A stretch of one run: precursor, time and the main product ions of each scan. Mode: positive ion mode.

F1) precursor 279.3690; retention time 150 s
ProductMz  height
=====================
149.1316   999
167.0869   46
191.1798   23
201.0522   144
203.0542   18
205.1356   588
215.0860   17
219.1506   694
223.1240   20
237.2413   11
250.9369   13
261.2240   63

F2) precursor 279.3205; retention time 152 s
ProductMz  height
=====================
149.1318   999
159.1169   14
191.1471   40
201.0628   30
205.0711   613
205.2507   38
219.1063   510
222.8378   57
223.2392   72
233.2108   18
250.2420   26
260.2106   23
261.2423   14

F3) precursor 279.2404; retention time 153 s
ProductMz  height
=====================
89.0852    14
149.1150   999
160.2108   18
191.1049   34
201.1411   164
205.1471   522
215.1792   14
219.1064   678
223.2802   67
243.2639   36

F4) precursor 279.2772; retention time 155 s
ProductMz  height
=====================
149.0930   999
191.0966   32
201.0835   95
205.0883   531
205.2259   64
219.1230   781
222.2678   21
222.7731   37
235.1483   18
242.9918   19
261.2669   78
262.0551   30

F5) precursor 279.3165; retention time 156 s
ProductMz  height
=====================
149.1088   999
167.0888   15
201.1420   25
205.1468   274
219.1040   280
223.1007   17
237.2730   18

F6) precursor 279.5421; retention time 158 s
ProductMz  height
=====================
149.1183   999
150.0176   66
167.0919   45
191.1795   19
201.1135   62
203.2326   10
205.1570   820
206.2105   16
215.2733   12
219.1147   700
220.0327   15
223.0782   31
243.2420   16
251.9301   32
261.1691   30

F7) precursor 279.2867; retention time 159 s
ProductMz  height
=====================
149.1064   999
201.0804   107
205.1047   466
219.1413   723
220.1482   23
223.1353   32
229.2416   26

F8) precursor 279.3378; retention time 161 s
ProductMz  height
=====================
149.1303   999
167.0543   18
201.1120   114
203.9604   16
205.1549   295
219.1122   597
243.2731   29

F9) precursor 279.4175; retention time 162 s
ProductMz  height
=====================
149.1192   999
157.1169   10
167.1382   23
191.0234   10
201.1265   65
204.2103   32
205.1243   386
219.1460   541
261.2272   40
269.0859   16
274.3090   17

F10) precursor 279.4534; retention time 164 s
ProductMz  height
=====================
149.1217   999
150.0858   18
167.0692   24
191.1224   40
201.1066   159
205.1178   470
219.1478   592
223.1806   43

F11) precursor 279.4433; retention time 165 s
ProductMz  height
=====================
95.0858    16
149.1029   999
159.0858   15
167.1596   15
191.2104   15
201.1680   95
205.1395   411
219.0943   510
219.9296   13
220.2053   27
261.1780   22

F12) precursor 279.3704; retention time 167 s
ProductMz  height
=====================
149.1152   999
191.1793   31
201.1478   117
205.1606   560
215.1791   40
219.1452   970
223.2173   106
243.2106   18
255.8046   19
261.2193   16

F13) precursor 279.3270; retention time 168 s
ProductMz  height
=====================
121.0859   54
149.1030   999
163.1482   50
191.1753   29
201.1333   88
205.1560   648
219.1353   717
223.2420   74
237.9907   11
249.0238   13
260.2107   45
261.1800   21

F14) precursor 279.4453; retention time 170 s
ProductMz  height
=====================
149.1367   999
150.0547   16
187.1484   11
191.0287   46
201.0984   185
205.1044   562
219.1397   796
223.2125   13
261.1478   15

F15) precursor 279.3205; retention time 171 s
ProductMz  height
=====================
149.1511   999
173.0544   11
191.1891   33
201.1437   81
205.1344   368
219.1117   502
223.1166   15
261.1251   28

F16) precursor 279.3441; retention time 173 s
ProductMz  height
=====================
149.1050   999
167.1325   28
201.1145   50
205.1315   456
215.2420   25
219.1152   413
223.1048   49
243.0858   16
251.1113   29
255.8987   14
276.9608   17

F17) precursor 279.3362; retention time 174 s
ProductMz  height
=====================
149.1321   999
191.1604   25
201.2194   83
205.1290   443
206.1159   10
219.1311   414
273.9604   10
276.8983   18

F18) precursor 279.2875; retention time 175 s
ProductMz  height
=====================
149.0867   999
167.1960   34
187.0230   20
191.1168   17
199.1796   14
201.1043   80
205.1286   307
207.1795   29
213.9920   16
219.1512   518
223.2036   22
237.1793   42
255.8982   20

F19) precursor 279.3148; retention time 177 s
ProductMz  height
=====================
129.0856   26
149.1037   999
191.1478   72
201.1783   85
205.1597   436
215.1477   13
219.1198   448
261.1416   27

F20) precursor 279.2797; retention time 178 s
ProductMz  height
=====================
135.1795   26
149.1217   999
173.1121   20
189.9391   12
190.9468   13
201.1149   100
205.0552   259
205.2109   25
219.1192   703
223.1690   27
233.1793   27
237.0229   13
243.0564   22
243.2736   24

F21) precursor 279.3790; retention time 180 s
ProductMz  height
=====================
149.1013   999
173.1388   20
201.0789   57
205.1075   671
215.2487   15
219.1374   570
223.2284   16
243.0542   20
251.1170   15
261.0544   24
263.2110   14

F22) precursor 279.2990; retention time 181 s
ProductMz  height
=====================
149.1047   999
191.0229   18
201.1856   14
205.1351   623
209.2103   21
219.1713   605
223.1417   50
233.2104   22
260.2108   42
261.1789   20

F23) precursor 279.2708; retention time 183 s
ProductMz  height
=====================
149.1039   999
173.1795   10
190.1167   26
191.2081   37
201.1273   138
205.0918   381
219.1578   482
223.1928   54
243.2850   24

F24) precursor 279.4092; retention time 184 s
ProductMz  height
=====================
149.1411   999
173.2108   32
201.1102   69
205.1466   473
219.1451   565
223.1695   39

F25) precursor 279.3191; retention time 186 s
ProductMz  height
=====================
120.1486   11
149.1170   999
165.2102   10
167.1023   19
173.1790   10
187.0861   17
201.1925   57
205.1149   458
219.1373   450
222.1165   13
223.2267   41
243.2108   10
261.2108   22

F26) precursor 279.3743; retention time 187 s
ProductMz  height
=====================
149.1241   999
201.0097   40
201.2232   11
205.1136   365
219.1082   320
223.1009   45

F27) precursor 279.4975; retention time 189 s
ProductMz  height
=====================
149.1179   999
201.1202   150
205.1265   497
219.1158   735
220.0861   11
223.0423   13
250.9921   25
261.2993   59

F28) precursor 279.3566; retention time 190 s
ProductMz  height
=====================
123.1480   18
149.1371   999
167.1313   16
191.1795   53
201.0560   203
205.1666   220
219.1468   351
223.2729   31
238.0548   45

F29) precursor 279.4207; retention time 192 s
ProductMz  height
=====================
149.1045   999
163.1168   26
165.0234   16
173.0496   32
191.1796   20
201.1593   69
205.0747   364
205.2100   34
219.1506   585
223.1170   21
261.1343   57

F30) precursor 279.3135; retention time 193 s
ProductMz  height
=====================
149.1277   999
197.2269   32
201.1145   103
204.2122   20
204.8108   102
205.0976   359
219.1314   473
220.1794   18
223.1577   40
256.8045   23
261.1263   22

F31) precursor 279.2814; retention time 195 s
ProductMz  height
=====================
113.1170   17
149.1294   999
201.1542   72
205.1179   498
219.1107   379
221.1484   23
223.2792   73
238.0866   18

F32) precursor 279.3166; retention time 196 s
ProductMz  height
=====================
149.1228   931
166.1172   23
167.1797   27
173.0858   24
191.1171   20
201.1770   96
204.1956   43
205.1149   614
215.2495   26
219.1146   999
221.1481   30
223.1549   43
261.0973   31

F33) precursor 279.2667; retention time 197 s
ProductMz  height
=====================
137.1751   12
149.1147   999
179.1481   12
201.1075   117
205.1178   481
215.2414   10
219.1253   433
220.1168   12
223.1547   41
261.2066   39

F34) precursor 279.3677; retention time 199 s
ProductMz  height
=====================
149.1083   999
201.0696   72
204.1174   12
205.1262   531
216.2103   20
219.1308   614
222.9012   14
223.1847   37
261.0859   21

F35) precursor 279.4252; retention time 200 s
ProductMz  height
=====================
149.0922   999
187.2311   20
191.2353   57
201.0278   51
203.9311   29
205.1265   467
219.1394   712
223.2726   16
229.1481   38
243.2967   34
261.2289   59

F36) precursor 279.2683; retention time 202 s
ProductMz  height
=====================
147.0857   19
149.1304   999
189.2110   13
191.1084   17
201.2054   82
205.1321   384
205.2421   47
219.1300   585
220.0858   16
221.1789   13
223.1794   12

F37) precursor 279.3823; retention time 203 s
ProductMz  height
=====================
147.0544   12
149.1278   999
197.1171   17
200.9292   21
205.1070   297
219.1265   355
232.1795   21
233.1166   13
261.1795   22

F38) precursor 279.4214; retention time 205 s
ProductMz  height
=====================
149.0994   999
163.1477   10
195.1613   34
199.2107   16
201.1300   109
205.1046   286
219.1284   708
223.1732   29
233.0263   29

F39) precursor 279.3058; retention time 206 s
ProductMz  height
=====================
149.1168   999
157.1481   21
161.1482   17
191.1606   14
201.1569   114
205.1051   534
219.1355   647
220.1795   14
223.0859   18
235.2422   12
237.2421   18

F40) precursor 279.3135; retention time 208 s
ProductMz  height
=====================
149.1350   999
171.1167   49
177.1165   24
201.1391   79
205.1027   627
219.1426   691
223.1937   98
233.1334   31

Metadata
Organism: Chlosyne lacinia
Extract: methanol:water 7:3
Method: positive mode, ion trap
Data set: C.lacinia e T. diversifolia
Tags: LC-MS, Chlosyne lacinia, Tithonia diversifolia
MassIVE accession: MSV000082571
